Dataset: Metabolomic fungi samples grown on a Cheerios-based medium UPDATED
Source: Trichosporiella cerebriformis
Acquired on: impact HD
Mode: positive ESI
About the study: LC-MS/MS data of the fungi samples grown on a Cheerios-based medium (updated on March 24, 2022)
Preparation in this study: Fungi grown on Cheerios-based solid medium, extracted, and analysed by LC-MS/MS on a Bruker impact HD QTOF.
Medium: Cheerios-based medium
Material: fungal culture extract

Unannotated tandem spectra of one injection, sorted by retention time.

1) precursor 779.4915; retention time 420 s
779.4916 100
777.4758 58
723.4259 5
721.4130 3
724.4333 1
722.4174 1
123.0409 1

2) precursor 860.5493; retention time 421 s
860.5509 100
858.5339 10
471.2379 6
415.1801 5
527.2990 4
181.0829 3
137.0558 3
237.1103 3
443.2251 3
425.2162 3
195.0980 3
472.2380 3
295.1507 3
251.1260 3
255.1209 2
123.0418 2
804.4984 2
221.1167 2

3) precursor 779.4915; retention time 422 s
779.4910 100
777.4764 36
723.4249 4
721.4137 2
724.4294 2
123.0412 1
722.4194 1
649.3529 1
279.1538 1

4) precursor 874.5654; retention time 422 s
874.5652 100
872.5503 72
123.0409 3
137.0564 2
818.4990 2
197.0766 2
122.0956 2
209.0786 2
816.4946 2
819.5059 2
223.0936 1

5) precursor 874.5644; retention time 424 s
874.5651 100
872.5505 94
123.0405 5
137.0581 3
255.1201 3
816.4902 3
818.4991 2

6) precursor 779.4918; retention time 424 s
779.4926 100
777.4745 17
723.4296 5
123.0413 5
137.0584 4
181.0836 4
776.5215 3
255.1198 3
329.1594 3
195.0988 3
385.1831 3
459.2249 3
423.2380 3
197.0786 3
425.2126 2
225.0745 2
193.0842 2
253.1044 2

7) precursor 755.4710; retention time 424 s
755.4711 100
184.0729 5
699.4097 3
700.4130 2
753.4578 2
195.0990 2
123.0414 2
197.0774 2
255.1207 2
181.0831 2
257.0801 2
311.1463 2
237.1104 2
193.0830 1
253.1048 1
387.1948 1
137.0569 1
295.1504 1

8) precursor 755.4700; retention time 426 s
755.4728 100
184.0715 7
699.4082 6
123.0401 5
197.0774 4
137.0570 4
753.4598 4
381.1851 4
209.0775 4
237.1104 3
253.1045 3
181.0841 3
255.1230 3
251.1271 3
223.0941 2
385.1856 2
195.0978 2
193.0818 2

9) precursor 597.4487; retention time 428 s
597.4505 100
319.2247 47
320.2272 11
123.0415 11
181.0833 10
122.0966 9
137.0575 9
329.1573 9
237.1097 8
341.1584 7
209.0782 7
195.0999 6
197.0760 6
251.1259 5
193.0843 5
291.1558 5
179.0688 5
223.0931 5

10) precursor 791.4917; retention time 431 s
791.4921 100
735.4298 6
123.0404 5
519.3675 5
255.1190 4
137.0571 4
387.1989 4
181.0822 4
253.1043 3
427.2258 3
197.0772 3
295.1503 3
443.2215 3
195.1012 3
237.1095 3
281.1367 3
209.0774 3
379.2064 3

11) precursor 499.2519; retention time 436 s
181.0837 100
123.0408 97
237.1090 76
195.1001 54
209.0789 49
255.1178 49
223.0935 47
122.0957 47
137.0554 43
121.0624 40
183.0642 39
499.2486 32
179.1046 32
197.0773 32
235.1297 31
177.0882 30
325.1597 29
295.1515 29

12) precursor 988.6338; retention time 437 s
988.6342 100
986.6183 21
932.5722 2
137.0580 1
181.0774 1
283.1151 1
933.5716 1

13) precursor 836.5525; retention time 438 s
836.5547 100
688.4044 26
734.4847 10
586.3367 10
512.2617 9
689.4077 8
459.2213 8
558.3446 8
484.2702 7
486.2828 6
587.3397 6
255.1207 6
209.0794 6
123.0410 6
735.4835 5
632.3423 5
137.0567 5
197.0764 5

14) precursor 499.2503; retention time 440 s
123.0402 100
195.0975 74
237.1108 71
181.0826 62
122.0966 50
137.0573 47
209.0778 42
221.1174 39
235.1298 37
499.2519 34
179.0668 33
223.0936 32
497.2750 31
255.1169 31
295.1544 30
109.0992 29
121.0605 29
253.1423 28

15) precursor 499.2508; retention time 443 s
123.0401 100
181.0824 56
137.0570 50
195.0975 43
237.1117 42
122.0949 40
197.0769 39
255.1202 38
499.2455 33
253.1029 32
251.1294 28
497.2674 28
183.0621 27
121.0625 26
179.0681 25
223.0957 24
221.1143 24
179.1044 22

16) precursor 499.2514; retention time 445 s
123.0405 100
181.0821 68
195.0981 52
237.1062 48
255.1204 43
137.0569 42
499.2482 42
122.0962 40
209.0789 40
267.1198 40
197.0766 38
223.0929 35
179.0669 35
179.1054 35
193.0847 35
251.1245 34
369.1865 30
295.1535 28

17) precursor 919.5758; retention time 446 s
919.5758 100
863.5124 3
864.5118 1
123.0405 1
181.0824 1
267.1155 1

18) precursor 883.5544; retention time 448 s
883.5543 100
181.0822 4
137.0574 2
255.1176 2
253.1046 2
195.0995 2
123.0420 2
197.0772 2
881.5504 2
237.1168 2
441.2105 2
827.4978 2
193.0850 2
441.2413 2
209.0793 2
483.2534 2
341.1575 1
881.4557 1

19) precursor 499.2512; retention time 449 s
123.0406 100
255.1185 78
195.0991 69
181.0825 68
137.0573 53
197.0773 51
497.2764 49
237.1089 46
295.1504 45
253.1383 43
183.0614 42
223.0958 40
122.0968 38
179.1052 38
497.2407 36
121.0601 35
193.0820 35
251.1261 34

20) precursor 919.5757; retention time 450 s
919.5767 100
863.5110 2
279.1552 1
864.5141 1
266.1491 1
123.0407 1
916.6216 1
195.0970 1
917.6233 1
535.3221 1

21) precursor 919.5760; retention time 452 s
919.5744 100
863.5138 2
916.6058 2
123.0409 2
917.6081 2
864.5166 1
255.1190 1
195.0988 1
197.0762 1
253.1020 1
179.0664 1
471.2125 1
399.1996 1
501.2692 1
266.1463 1
269.1370 1
151.0735 1
485.2393 1

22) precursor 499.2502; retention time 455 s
123.0413 100
181.0834 70
122.0951 67
237.1071 60
195.0989 56
295.1530 50
137.0562 47
497.2713 39
209.0777 37
255.1214 36
197.0775 35
177.0890 34
253.1020 34
235.1287 34
193.0824 33
179.1023 31
121.0625 30
183.0621 30

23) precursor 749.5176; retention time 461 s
749.5154 100
747.5016 75
269.1013 23
251.0908 16
687.4846 13
385.1851 7
688.4876 6
233.0829 6
197.0798 6
181.0822 5
193.0852 5
123.0397 5
255.1212 5
205.0858 5
195.0996 4
575.3605 4
137.0578 4
122.0946 4

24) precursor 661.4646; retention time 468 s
661.4665 100
225.0746 34
658.5008 21
601.4417 15
659.5121 10
489.3236 9
329.1563 8
549.3415 8
602.4512 7
123.0405 7
195.0987 6
255.1220 6
207.0660 6
137.0545 6
226.0766 6
243.0878 6
387.2011 5
179.0687 5

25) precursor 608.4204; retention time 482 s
608.4192 100
605.4240 16
123.0421 14
122.0958 8
295.1531 7
193.0826 7
137.0574 6
195.1010 6
209.0777 6
606.4235 5
323.1454 5
253.1046 5
237.1067 5
181.0823 5
255.1214 4
211.0945 4
305.1352 4
207.0998 4

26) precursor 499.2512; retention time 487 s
123.0419 100
181.0825 57
137.0568 56
195.0967 52
255.1206 52
295.1501 47
237.1098 42
223.0932 41
193.0850 36
499.2537 35
179.1045 32
235.1291 30
122.0959 29
209.0799 28
179.0662 28
183.0620 27
311.1450 27
197.0792 27

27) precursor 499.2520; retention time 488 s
123.0416 100
181.0826 83
237.1117 54
255.1186 51
195.0990 51
137.0568 46
121.0614 38
209.0771 36
223.0936 36
295.1528 35
193.0853 34
253.1065 31
235.1313 29
197.0784 27
179.0712 27
253.1378 26
499.2544 24
122.0943 24

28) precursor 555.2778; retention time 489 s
123.0407 100
181.0834 80
137.0587 55
237.1092 49
295.1508 49
122.0956 43
267.1224 35
235.1284 34
193.0825 32
313.1628 32
251.1253 31
255.1220 29
195.0983 29
223.0949 28
179.0688 27
209.0772 27
281.1377 26
295.1129 24

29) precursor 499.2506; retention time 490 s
181.0831 100
123.0407 86
253.1026 60
295.1522 58
193.0825 57
235.1285 55
195.0975 54
121.0623 53
209.0764 51
237.1077 47
267.1234 46
197.0782 45
177.0902 45
255.1193 41
239.0890 39
251.1249 37
309.1690 35
369.1877 32

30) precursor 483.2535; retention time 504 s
122.0947 100
123.0408 85
237.1085 67
195.0985 53
181.0831 49
255.1201 40
209.0761 39
179.0654 38
235.1294 33
121.0613 31
183.0601 29
137.0562 28
165.0500 28
221.1118 28
179.1022 26
483.2525 23
267.1273 22
481.2602 22

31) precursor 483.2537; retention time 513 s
122.0954 100
123.0409 85
237.1093 67
223.0941 52
195.0985 49
209.0795 47
277.1409 45
181.0829 45
483.2555 36
481.2386 36
255.1232 36
251.1245 35
295.1494 35
193.0834 33
221.1154 32
137.0545 32
239.0896 31
177.0897 31

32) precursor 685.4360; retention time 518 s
685.4364 100

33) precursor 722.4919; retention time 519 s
685.4357 100
686.4393 21
551.3293 20
607.3912 19
495.2652 17
663.4548 12
552.3317 9
608.3931 8
664.4586 6
496.2700 6
439.2029 3

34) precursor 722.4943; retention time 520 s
685.4364 100
686.4404 19
551.3306 14
495.2675 11
607.3932 9
608.3967 5
663.4598 5
552.3309 5
496.2699 4
664.4584 3
193.0836 3
403.1956 3
255.1176 3
123.0417 3
181.0837 2

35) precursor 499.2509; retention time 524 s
123.0403 100
181.0832 86
237.1089 86
195.0992 57
137.0551 55
295.1508 52
122.0972 50
183.0654 47
223.0940 43
235.1310 42
209.0792 41
267.1188 39
255.1208 37
197.0765 35
293.1723 30
497.2783 30
251.1253 29
253.1066 28

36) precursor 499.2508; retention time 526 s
255.1196 100
181.0827 95
123.0403 89
179.0671 71
197.0789 67
237.1091 65
195.0982 59
137.0553 55
183.0630 47
121.0594 46
269.1364 45
221.1124 40
223.0936 40
165.0525 39
251.0891 38
251.1236 37
267.1206 37
211.0927 36

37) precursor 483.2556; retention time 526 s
122.0953 100
181.0840 72
237.1075 69
123.0415 57
295.1500 46
209.0763 41
195.1013 40
223.0957 40
121.0620 39
235.1313 36
137.0542 31
193.0826 31
163.0733 30
179.0677 30
481.2743 29
481.2365 27
251.1245 26
221.1161 25

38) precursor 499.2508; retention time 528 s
123.0411 100
237.1098 81
255.1201 77
181.0843 63
137.0573 52
195.1005 46
122.0960 43
197.0796 43
223.0942 38
177.0885 37
253.1052 37
221.1155 34
193.0880 30
295.1533 30
325.1603 30
121.0619 29
179.1062 28
209.0789 26

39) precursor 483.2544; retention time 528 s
122.0956 100
237.1093 91
123.0411 75
181.0829 65
209.0766 63
137.0570 46
295.1522 44
177.0859 39
255.1184 37
223.0943 37
251.1246 32
193.0824 31
235.1319 31
277.1392 30
239.0888 29
251.0931 29
195.0980 29
481.2464 24

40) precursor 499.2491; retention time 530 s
123.0400 100
255.1195 62
181.0825 57
237.1088 54
295.1488 50
195.0987 45
209.0762 43
137.0570 40
197.0788 39
251.1258 37
223.0926 35
179.0667 32
497.2341 28
253.1062 26
193.0794 25
191.0668 24
237.1409 23
124.0450 23

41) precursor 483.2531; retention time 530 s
122.0947 100
123.0412 90
195.0976 67
181.0821 63
237.1075 51
223.0928 48
179.0661 36
209.0773 35
255.1212 34
295.1521 32
137.0549 29
481.2768 26
267.1208 25
239.0890 24
483.2506 24
251.1241 24
253.1046 24
221.1156 22

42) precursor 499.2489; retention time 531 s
123.0402 100
181.0819 80
209.0778 73
237.1097 69
295.1484 61
122.0954 59
195.0967 56
179.0681 52
137.0558 50
255.1196 50
197.0765 48
253.1008 45
193.0820 43
223.0950 42
179.1054 41
267.1193 40
499.2520 40
121.0612 39

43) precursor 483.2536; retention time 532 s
123.0413 100
181.0823 96
122.0946 88
121.0608 60
209.0768 57
237.1084 55
295.1511 54
195.0947 54
279.1223 49
223.0928 48
251.1239 44
235.1314 38
193.0821 36
137.0555 36
255.1201 35
353.1978 32
197.0783 30
165.0849 30

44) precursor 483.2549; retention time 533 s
123.0408 100
122.0957 84
181.0835 72
195.0988 46
295.1492 38
209.0779 36
237.1102 31
267.1243 25
481.2408 24
353.1880 23
179.0675 23
253.1409 22
483.2606 22
223.0932 22
235.1298 21
183.0616 21
291.1537 21
121.0614 20

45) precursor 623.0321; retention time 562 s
623.0331 100
540.0049 73
558.0179 24
477.9859 20
475.9942 16
393.9745 16
415.9702 16
455.9870 12
413.9787 8
541.0076 7
323.1459 6
331.9550 6
125.9905 5
137.0576 5
351.9630 5
181.0825 5
123.0407 5
349.9644 4

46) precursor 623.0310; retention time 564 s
623.0314 100
540.0057 81
558.0153 33
477.9913 27
475.9915 20
393.9674 13
455.9867 11
415.9725 10
413.9798 8
541.0092 7
457.9774 6
323.1483 6
351.9581 5
245.9365 5
123.0387 5
287.9486 4
331.9542 4
373.9630 4

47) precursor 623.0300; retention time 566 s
623.0323 100
540.0065 74
558.0157 28
477.9885 25
393.9686 14
475.9915 13
455.9888 12
413.9753 8
541.0039 8
415.9684 7
331.9541 6
353.9534 6
269.9355 5
351.9572 4
457.9819 4
309.1280 4

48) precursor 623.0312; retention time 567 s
623.0305 100
540.0066 84
477.9874 36
558.0170 26
393.9716 21
455.9841 18
475.9915 18
331.9550 13
413.9754 13
415.9746 13
541.0061 12
559.0151 6
351.9588 6
291.9368 6
457.9830 5
289.9406 5
395.9590 5
269.9363 4

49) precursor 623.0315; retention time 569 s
623.0319 100
540.0059 89
477.9871 29
558.0175 29
475.9949 18
415.9704 13
393.9682 13
455.9836 12
541.0090 10
331.9512 9
413.9759 9
351.9572 7
559.0175 6
478.9852 5
290.9266 4
457.9811 4

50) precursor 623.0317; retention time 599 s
623.0331 100
540.0073 79
477.9885 29
558.0165 26
475.9948 15
455.9875 14
413.9770 14
393.9682 12
415.9689 12
331.9543 9
351.9582 7
541.0110 7
457.9791 5
353.9554 5
309.9483 4
395.9687 4
391.9763 4

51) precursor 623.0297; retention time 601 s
623.0291 100
540.0037 86
477.9879 32
558.0139 27
455.9847 18
393.9687 17
475.9919 16
541.0060 15
331.9526 12
415.9684 11
413.9744 10
351.9579 7
457.9875 5
353.9525 5
289.9387 5
269.9334 4
478.9892 4
329.9551 4
